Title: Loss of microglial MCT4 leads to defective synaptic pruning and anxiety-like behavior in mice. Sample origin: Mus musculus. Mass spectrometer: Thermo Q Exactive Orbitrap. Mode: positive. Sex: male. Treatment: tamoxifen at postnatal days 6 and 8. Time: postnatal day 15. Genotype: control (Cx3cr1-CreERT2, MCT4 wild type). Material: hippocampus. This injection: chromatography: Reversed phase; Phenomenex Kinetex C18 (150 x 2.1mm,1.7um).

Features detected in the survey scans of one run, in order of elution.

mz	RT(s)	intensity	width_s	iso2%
90.177	122	1.1e4	8	-
84.284	122	1.1e4	7	-
84.731	122	9.7e3	5	-
296.147	122	7.5e3	4	-
885.546	122	4.2e3	5	-
152.047	122	4.0e3	16	-
87.622	122	3.4e3	7	-
224.989	122	3.0e3	7	-
392.761	122	2.7e3	6	-
172.976	122	2.5e3	7	-
748.579	122	2.3e3	11	-
775.602	122	2.2e3	4	-
496.340	122	3.7e5	3	4
518.322	122	8.0e3	4	-
133.033	122	3.8e3	5	-
840.640	122	3.7e3	7	-
850.555	122	3.1e3	5	-
676.419	122	2.9e3	4	-
472.343	122	2.8e3	3	-
770.600	122	2.7e3	3	-
716.523	122	2.6e3	8	-
854.570	123	1.8e4	14	-
87.175	123	4.1e3	6	-
574.278	123	2.8e3	4	-
844.585	123	2.4e3	6	-
76.039	123	5.2e4	5	-
307.227	123	3.6e4	2	-
580.361	123	2.1e4	4	-
81.617	123	1.2e4	5	-
760.513	123	9.8e3	8	-
856.579	123	6.3e3	7	-
760.493	123	3.5e3	7	-
856.513	123	3.3e3	5	-
155.155	123	2.7e3	14	-
86.060	123	2.4e3	8	-
225.196	124	7.3e4	2	-
289.216	124	2.2e4	2	-
401.342	124	4.8e3	3	-
154.987	124	2.5e3	3	-
158.154	125	9.8e4	2	-
109.023	125	2.6e4	6	-
267.174	125	2.5e4	3	-
602.273	125	7.2e3	5	-
226.952	125	6.1e3	8	-
418.239	125	5.2e3	10	-
786.540	125	3.3e3	6	-
796.526	125	2.8e3	12	-
801.558	125	2.2e3	8	-
415.212	125	1.1e5	2	-
105.042	125	1.1e5	2	-
432.238	125	4.4e4	2	-
812.523	125	2.2e4	9	-
122.925	125	1.7e4	3	-
855.573	125	1.1e4	9	-
398.327	125	9.0e3	10	-
217.105	125	8.8e3	10	-
106.951	125	6.9e3	3	-
108.081	125	6.1e3	6	-
304.300	125	5.6e3	5	-
878.570	125	5.4e3	12	-
132.003	125	5.3e3	4	-
233.079	125	4.0e3	13	-
84.395	125	3.9e3	2	-
780.589	125	3.7e3	9	-
190.912	125	3.5e3	4	-
124.923	125	3.4e3	2	-
85.393	125	3.2e3	4	-
258.279	125	2.8e3	5	-
156.042	125	2.8e3	5	-
158.964	125	2.8e3	3	-
181.989	125	2.7e3	9	-
746.513	125	2.2e3	11	-
173.079	126	5.8e3	15	-
174.938	126	2.6e3	11	-
433.725	126	2.1e3	6	-
89.507	126	3.0e4	3	-
343.267	126	7.1e3	3	-
143.061	126	3.6e3	5	-
97.991	126	2.4e3	7	-
120.026	126	2.3e3	12	-
341.251	126	2.2e3	8	-
260.168	127	1.1e4	3	-
84.057	127	1.5e4	3	-
343.296	127	6.2e3	5	-
420.283	127	3.5e3	6	-
314.269	127	3.0e3	5	-
90.008	127	2.8e3	9	-
364.358	128	4.6e3	6	-
374.319	128	3.3e3	4	-
223.064	128	6.1e4	3	-
297.083	128	2.8e4	2	-
278.248	128	6.6e3	3	-
424.778	128	3.6e3	5	-
879.572	128	3.5e3	16	-
194.118	128	2.8e3	8	-
818.569	128	2.0e3	5	-
154.990	129	9.3e4	10	-
342.337	129	9.0e3	3	-
848.558	129	6.7e3	3	-
90.177	129	5.4e3	4	-
354.319	129	5.3e3	5	-
84.284	129	5.2e3	4	-
81.393	129	5.0e3	4	-
144.976	129	4.8e3	14	-
359.241	129	3.5e3	6	-
866.530	129	2.3e3	4	-
881.516	129	2.1e3	4	-
302.306	129	2.0e3	4	-
179.093	130	1.7e4	3	-
281.248	130	7.9e3	3	-
299.258	130	6.4e3	3	-
294.243	130	5.4e3	3	-
146.981	131	2.3e5	9	-
105.042	131	1.5e5	11	-
140.082	131	6.9e4	2	-
113.071	131	5.1e4	2	-
74.071	131	4.1e4	5	-
81.045	131	3.6e4	2	-
89.507	131	1.6e4	3	-
174.128	131	1.6e4	2	-
117.066	131	8.9e3	3	-
814.536	131	8.5e3	16	-
409.347	131	3.8e3	3	-
85.076	131	3.7e3	3	-
81.729	131	2.5e3	7	-
85.393	131	2.3e3	11	-
850.558	131	2.2e3	4	-
186.186	132	3.3e3	3	-
130.534	133	4.8e4	19	-
280.264	133	9.0e4	3	-
281.190	133	1.4e4	3	-
263.237	133	6.9e3	3	-
251.180	133	4.1e3	2	-
303.232	133	2.8e3	5	-
116.071	133	2.4e3	9	-
84.067	133	2.2e3	7	-
172.103	133	2.1e3	3	-
111.522	134	2.3e3	3	-
267.173	134	2.5e4	2	-
295.227	134	2.3e3	3	-
124.087	135	6.7e4	8	-
385.347	135	1.4e4	3	-
90.177	135	5.6e3	7	-
87.399	135	5.0e3	7	-
815.541	135	3.9e3	13	-
297.197	135	3.5e3	4	-
367.337	135	3.3e3	2	-
81.729	135	2.6e3	9	-
775.605	135	2.2e3	9	-
87.174	135	2.1e3	10	-
719.578	135	2.1e3	4	-
726.589	135	2.1e3	3	-
163.076	135	6.1e4	2	-
343.155	135	3.1e4	2	-
365.136	135	2.8e4	2	-
200.201	135	9.6e3	2	-
381.110	135	8.2e3	2	-
118.065	135	7.0e3	2	-
274.873	135	6.3e3	9	-
84.731	135	4.0e3	6	-
206.886	135	2.5e3	8	-
296.259	136	7.7e4	3	-
318.241	136	5.0e3	2	-
279.232	136	3.7e3	4	-
743.543	136	2.5e3	5	-
484.331	136	2.2e3	5	-
757.556	136	2.1e3	6	-
87.510	136	2.1e3	8	-
84.395	136	2.0e3	4	-
716.523	136	2.0e3	10	-
482.325	136	2.8e4	10	-
89.507	136	1.5e4	2	-
83.058	136	1.2e4	7	-
527.297	136	4.8e3	5	-
557.095	137	5.8e4	4	39
399.251	137	5.6e4	2	-
104.107	137	5.3e4	9	-
798.542	137	1.8e4	5	-
848.557	137	5.3e3	5	-
84.284	137	4.2e3	4	-
118.123	137	3.8e3	2	-
410.849	137	2.4e3	9	-
133.530	137	2.0e3	14	-
144.982	137	5.6e5	8	44
114.066	137	5.4e4	4	-
226.217	137	3.0e4	2	-
103.955	137	1.3e4	9	-
537.166	137	1.0e4	5	-
541.121	137	6.1e3	3	-
189.053	137	3.1e3	5	-
147.978	137	2.2e3	6	-
536.166	138	1.8e4	5	-
89.507	138	1.5e4	5	-
538.163	138	6.8e3	4	-
483.328	138	6.1e3	11	-
84.731	138	3.7e3	4	-
519.139	138	3.4e3	5	-
179.093	139	1.5e4	5	-
321.316	139	1.2e4	2	-
74.097	139	1.2e4	7	-
